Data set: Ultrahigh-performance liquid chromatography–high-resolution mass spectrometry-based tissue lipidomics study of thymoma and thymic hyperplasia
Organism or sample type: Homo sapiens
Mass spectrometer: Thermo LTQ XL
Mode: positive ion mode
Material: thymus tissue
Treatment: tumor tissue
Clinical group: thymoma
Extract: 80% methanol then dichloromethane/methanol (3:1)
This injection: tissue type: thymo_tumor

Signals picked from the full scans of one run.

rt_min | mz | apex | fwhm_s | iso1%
14.29 | 816.648 | 1.5e6 | 11 | 40
14.29 | 835.663 | 1.5e5 | 8 | 49
14.31 | 972.733 | 2.9e5 | 7 | 46
14.32 | 892.677 | 2.1e5 | 7 | 43
14.34 | 790.633 | 6.0e5 | 7 | 38
14.34 | 842.662 | 5.2e5 | 8 | 41
14.37 | 121.122 | 3.0e5 | 27 | -
14.38 | 787.670 | 7.4e6 | 8 | 51
14.38 | 826.674 | 1.8e5 | 7 | 45
14.38 | 594.581 | 1.4e5 | 7 | 35
14.38 | 478.497 | 1.3e5 | 6 | 23
14.40 | 839.699 | 3.5e5 | 7 | 41
14.40 | 647.458 | 1.6e5 | 7 | 31
14.41 | 646.613 | 1.7e6 | 7 | 45
14.43 | 691.670 | 3.4e5 | 8 | 39
14.46 | 620.597 | 5.0e5 | 7 | 38
14.46 | 664.586 | 1.8e5 | 7 | 30
14.46 | 868.677 | 1.3e5 | 9 | 45
14.48 | 504.513 | 1.3e6 | 14 | -
14.48 | 240.268 | 3.3e5 | 15 | 13
14.48 | 521.539 | 3.1e5 | 12 | 27
14.48 | 121.122 | 3.1e5 | 8 | -
14.49 | 609.629 | 4.1e5 | 17 | 41
14.49 | 102.127 | 3.4e5 | 9 | -
14.51 | 266.284 | 1.6e5 | 14 | 13
14.52 | 505.514 | 6.4e5 | 9 | -
14.52 | 530.529 | 6.0e5 | 18 | -
14.54 | 635.644 | 2.7e5 | 16 | 30
14.54 | 132.101 | 1.7e5 | 29 | -
14.57 | 810.683 | 1.4e6 | 8 | 55
14.57 | 774.600 | 1.6e5 | 7 | 33
14.59 | 620.607 | 1.4e5 | 9 | 29
14.60 | 505.516 | 2.6e5 | 7 | -
14.60 | 531.531 | 1.7e5 | 19 | -
14.64 | 784.666 | 3.5e5 | 6 | 38
14.65 | 815.700 | 1.3e6 | 7 | 47
14.65 | 102.127 | 4.0e5 | 13 | -
14.70 | 532.544 | 4.7e5 | 14 | 36
14.70 | 102.127 | 3.8e5 | 8 | -
14.70 | 789.684 | 1.5e5 | 7 | 33
14.72 | 832.240 | 4.3e5 | 5 | 74
14.72 | 827.700 | 3.3e5 | 7 | 36
14.78 | 801.685 | 2.6e6 | 8 | 52
14.78 | 878.700 | 1.2e6 | 7 | 56
14.78 | 121.122 | 3.4e5 | 7 | -
14.80 | 828.684 | 2.4e5 | 6 | 40
14.83 | 852.684 | 2.6e5 | 6 | 47
14.83 | 634.612 | 1.9e5 | 7 | 32
14.85 | 614.571 | 2.5e5 | 7 | 29
14.88 | 854.699 | 4.1e5 | 7 | 41
14.88 | 640.587 | 3.3e5 | 7 | 34
14.91 | 102.127 | 4.2e5 | 18 | -
14.91 | 118.086 | 1.7e5 | 45 | -
14.93 | 632.633 | 8.3e5 | 6 | 41
14.93 | 677.691 | 2.0e5 | 6 | 30
14.93 | 132.101 | 1.8e5 | 9 | -
14.95 | 121.122 | 3.3e5 | 10 | -
14.96 | 651.675 | 1.7e5 | 5 | 32
14.98 | 606.618 | 7.9e5 | 7 | 42
14.98 | 844.677 | 1.7e5 | 8 | 40
15.01 | 102.127 | 3.8e5 | 6 | -
15.03 | 841.715 | 4.0e5 | 8 | 42
15.04 | 648.629 | 4.3e6 | 7 | 47
15.04 | 693.687 | 8.7e5 | 7 | 41
15.09 | 815.701 | 7.5e6 | 8 | 53
15.11 | 622.613 | 5.5e5 | 6 | 37
15.12 | 506.528 | 4.3e5 | 7 | 28
15.15 | 118.086 | 1.6e5 | 4 | -
15.17 | 268.300 | 4.7e5 | 11 | 17
15.17 | 549.570 | 4.4e5 | 11 | 35
15.17 | 121.122 | 3.8e5 | 6 | -
15.17 | 558.559 | 1.6e5 | 9 | 25
15.18 | 532.544 | 2.1e6 | 11 | -
15.18 | 637.660 | 7.0e5 | 11 | 44
15.23 | 533.545 | 1.1e6 | 11 | 13
15.23 | 812.697 | 3.7e5 | 6 | 35
15.23 | 559.554 | 1.9e5 | 6 | 27
15.28 | 102.127 | 4.3e5 | 7 | -
15.30 | 118.086 | 1.7e5 | 10 | -
15.33 | 121.122 | 3.9e5 | 5 | -
15.33 | 830.699 | 1.5e5 | 8 | 46
15.36 | 132.101 | 1.9e5 | 29 | 4
15.36 | 118.086 | 1.9e5 | 25 | -
15.38 | 102.127 | 4.5e5 | 10 | -
15.38 | 636.628 | 2.2e5 | 6 | 29
15.38 | 880.714 | 1.4e5 | 7 | 43
15.41 | 914.779 | 1.5e5 | 12 | 48
15.41 | 888.764 | 1.4e5 | 11 | 46
15.43 | 642.602 | 2.2e5 | 8 | 26
15.51 | 102.127 | 4.4e5 | 8 | -
15.51 | 634.649 | 4.0e5 | 7 | 40
15.51 | 846.292 | 3.0e5 | 7 | 68
15.54 | 121.122 | 4.2e5 | 8 | -
15.54 | 736.644 | 2.4e5 | 7 | 39
15.54 | 764.675 | 1.7e5 | 6 | 32
15.59 | 102.127 | 4.2e5 | 5 | -
15.61 | 121.122 | 4.6e5 | 17 | -
15.61 | 699.595 | 2.1e5 | 10 | 33
15.62 | 650.644 | 5.9e5 | 6 | 44
15.62 | 788.675 | 1.3e5 | 8 | 49
15.66 | 560.575 | 4.2e5 | 8 | 32
15.66 | 534.559 | 2.1e5 | 6 | 25
15.66 | 268.300 | 1.4e5 | 6 | 13
15.72 | 121.122 | 4.4e5 | 6 | -
15.74 | 102.127 | 4.8e5 | 9 | -
15.74 | 918.811 | 1.8e5 | 10 | 52
15.74 | 890.780 | 1.8e5 | 11 | 48
15.75 | 916.795 | 1.8e5 | 12 | 43
15.77 | 102.127 | 4.6e5 | 5 | -
15.79 | 561.570 | 1.4e5 | 5 | 25
15.80 | 118.086 | 1.9e5 | 6 | -
15.80 | 132.101 | 1.9e5 | 16 | -
15.84 | 102.127 | 5.0e5 | 7 | -
15.85 | 920.311 | 2.2e5 | 7 | 87
15.92 | 738.660 | 3.0e5 | 7 | 36
15.92 | 766.690 | 2.0e5 | 6 | 34
15.92 | 132.101 | 1.8e5 | 9 | -
15.95 | 102.127 | 5.0e5 | 7 | -
15.97 | 764.677 | 7.8e5 | 8 | 49
15.97 | 792.706 | 4.7e5 | 7 | 47
15.99 | 790.692 | 7.1e5 | 10 | 47
15.99 | 121.122 | 4.6e5 | 14 | -
16.02 | 816.708 | 1.5e6 | 7 | 55
16.02 | 844.739 | 7.8e5 | 7 | 51
16.02 | 118.086 | 1.8e5 | 10 | -
16.08 | 102.127 | 4.6e5 | 4 | -
16.08 | 870.752 | 2.6e5 | 8 | 42
16.10 | 842.724 | 6.5e5 | 8 | 53
16.12 | 132.101 | 1.8e5 | 5 | -
16.13 | 868.739 | 7.2e5 | 14 | 54
16.13 | 880.717 | 1.5e5 | 6 | 52
16.15 | 894.756 | 1.7e6 | 8 | 63
16.15 | 922.785 | 5.6e5 | 8 | 62
16.17 | 944.769 | 2.0e5 | 6 | 54
16.18 | 102.127 | 5.0e5 | 29 | -
16.18 | 132.101 | 1.7e5 | 5 | -
16.20 | 829.707 | 7.2e5 | 6 | 56
16.20 | 892.775 | 2.2e5 | 6 | 50
16.21 | 132.101 | 2.0e5 | 16 | -
16.25 | 121.122 | 5.1e5 | 18 | -
16.30 | 766.693 | 8.6e5 | 8 | 48
16.30 | 740.676 | 2.1e5 | 7 | 34
16.30 | 948.800 | 1.7e5 | 6 | 49
16.31 | 920.771 | 8.0e5 | 8 | 58
16.34 | 818.725 | 3.6e6 | 7 | 58
16.34 | 792.709 | 2.1e6 | 8 | 54
16.38 | 844.741 | 4.4e6 | 7 | 59
16.41 | 121.122 | 6.4e5 | 18 | -
16.42 | 896.771 | 9.1e6 | 7 | 63
16.42 | 785.785 | 2.1e5 | 8 | 48
16.44 | 870.756 | 6.8e6 | 9 | 61
16.44 | 924.801 | 1.9e6 | 9 | 61
16.47 | 920.770 | 1.2e6 | 6 | 62
16.47 | 946.785 | 5.5e5 | 6 | 55
16.48 | 102.127 | 4.0e5 | 5 | -
16.51 | 118.086 | 1.8e5 | 39 | -
16.51 | 804.779 | 1.5e5 | 5 | 44
16.53 | 832.738 | 2.9e5 | 8 | 42
16.55 | 858.755 | 5.6e5 | 7 | 49
16.55 | 780.707 | 3.0e5 | 11 | 44
16.56 | 806.723 | 4.4e5 | 10 | 44
16.56 | 884.770 | 2.8e5 | 7 | 49
16.58 | 948.801 | 8.4e5 | 7 | 60
16.59 | 922.787 | 3.0e6 | 7 | 66
16.59 | 950.815 | 8.0e5 | 5 | 52
16.59 | 102.533 | 1.7e5 | 6 | -
16.62 | 102.127 | 4.2e5 | 4 | -
16.66 | 794.724 | 1.9e6 | 7 | 52
16.66 | 768.707 | 2.7e5 | 7 | 42
16.69 | 846.756 | 1.1e7 | 7 | 61
16.69 | 820.740 | 5.6e6 | 8 | 55
16.72 | 872.772 | 3.5e7 | 8 | 61
16.72 | 898.786 | 2.4e7 | 8 | 64
16.72 | 121.122 | 7.2e5 | 7 | -
16.72 | 100.090 | 4.3e5 | 5 | -
16.73 | 873.747 | 2.0e5 | 4 | -
16.73 | 899.760 | 1.3e5 | 6 | 47
16.74 | 898.753 | 1.3e5 | 5 | -
16.76 | 926.814 | 2.0e6 | 15 | 53
16.76 | 813.816 | 1.6e5 | 8 | 49
16.76 | 877.722 | 1.3e5 | 10 | 59
16.77 | 121.122 | 7.7e5 | 4 | -
16.79 | 102.127 | 4.4e5 | 6 | -
16.82 | 121.122 | 7.2e5 | 4 | -
16.83 | 950.817 | 1.3e6 | 6 | 62
16.83 | 782.722 | 2.0e5 | 10 | 45
16.85 | 860.771 | 1.5e6 | 7 | 57
16.85 | 886.786 | 1.0e6 | 6 | 59
16.85 | 834.755 | 8.8e5 | 9 | 53
16.85 | 808.739 | 7.0e5 | 9 | 53
16.85 | 978.846 | 1.3e5 | 7 | 60
16.87 | 924.801 | 3.1e6 | 12 | 64
16.87 | 102.757 | 1.8e5 | 12 | -
16.87 | 914.815 | 1.4e5 | 6 | 53
16.88 | 121.122 | 6.7e5 | 5 | -
16.88 | 102.127 | 5.0e5 | 10 | 5
16.91 | 100.090 | 1.5e5 | 8 | -
16.94 | 100.314 | 2.4e5 | 3 | -
16.96 | 900.769 | 1.7e5 | 3 | 60
16.97 | 822.755 | 4.2e6 | 7 | 53
